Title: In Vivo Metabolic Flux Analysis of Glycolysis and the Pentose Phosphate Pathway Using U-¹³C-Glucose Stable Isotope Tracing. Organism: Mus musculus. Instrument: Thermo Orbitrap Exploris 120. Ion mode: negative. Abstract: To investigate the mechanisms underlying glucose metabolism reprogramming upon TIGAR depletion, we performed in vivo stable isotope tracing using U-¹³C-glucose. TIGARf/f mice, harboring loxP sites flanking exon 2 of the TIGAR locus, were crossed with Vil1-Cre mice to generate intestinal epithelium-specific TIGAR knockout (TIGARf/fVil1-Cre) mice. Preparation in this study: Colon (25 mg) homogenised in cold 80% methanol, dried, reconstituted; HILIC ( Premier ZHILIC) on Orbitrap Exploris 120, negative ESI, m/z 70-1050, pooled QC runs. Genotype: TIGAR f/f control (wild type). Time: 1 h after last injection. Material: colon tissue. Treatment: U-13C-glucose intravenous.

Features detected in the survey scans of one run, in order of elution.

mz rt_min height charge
112.988 3.24 1.6e5 -
128.892 3.24 1.4e6 -
226.996 3.24 1.4e6 1
197.808 3.24 1.1e6 -
132.900 3.24 9.6e5 -
129.019 3.24 8.8e5 -
198.809 3.24 7.6e5 -
137.892 3.24 7.1e5 -
99.009 3.24 5.9e5 -
199.805 3.24 5.3e5 -
268.801 3.24 5.1e5 -
202.803 3.24 4.6e5 -
174.829 3.24 4.6e5 -
284.775 3.24 4.4e5 -
210.842 3.24 4.1e5 -
221.096 3.24 3.9e5 -
185.928 3.24 3.6e5 -
266.804 3.24 3.5e5 -
199.072 3.24 3.3e5 -
208.845 3.24 3.2e5 -
270.798 3.24 3.1e5 -
282.778 3.24 2.8e5 -
236.799 3.24 2.6e5 -
138.890 3.24 2.3e5 -
230.801 3.24 2.3e5 -
286.772 3.24 2.1e5 -
176.826 3.24 2.0e5 -
234.799 3.24 1.9e5 -
233.800 3.24 1.8e5 -
192.034 3.24 1.7e5 -
116.929 3.25 1.4e6 -
220.093 3.25 1.3e6 -
218.086 3.25 1.2e6 -
200.806 3.25 1.0e6 -
219.090 3.25 9.9e5 -
153.869 3.25 8.9e5 1
173.009 3.25 8.3e5 -
159.905 3.25 8.3e5 1
177.860 3.25 7.2e5 -
272.883 3.25 5.4e5 -
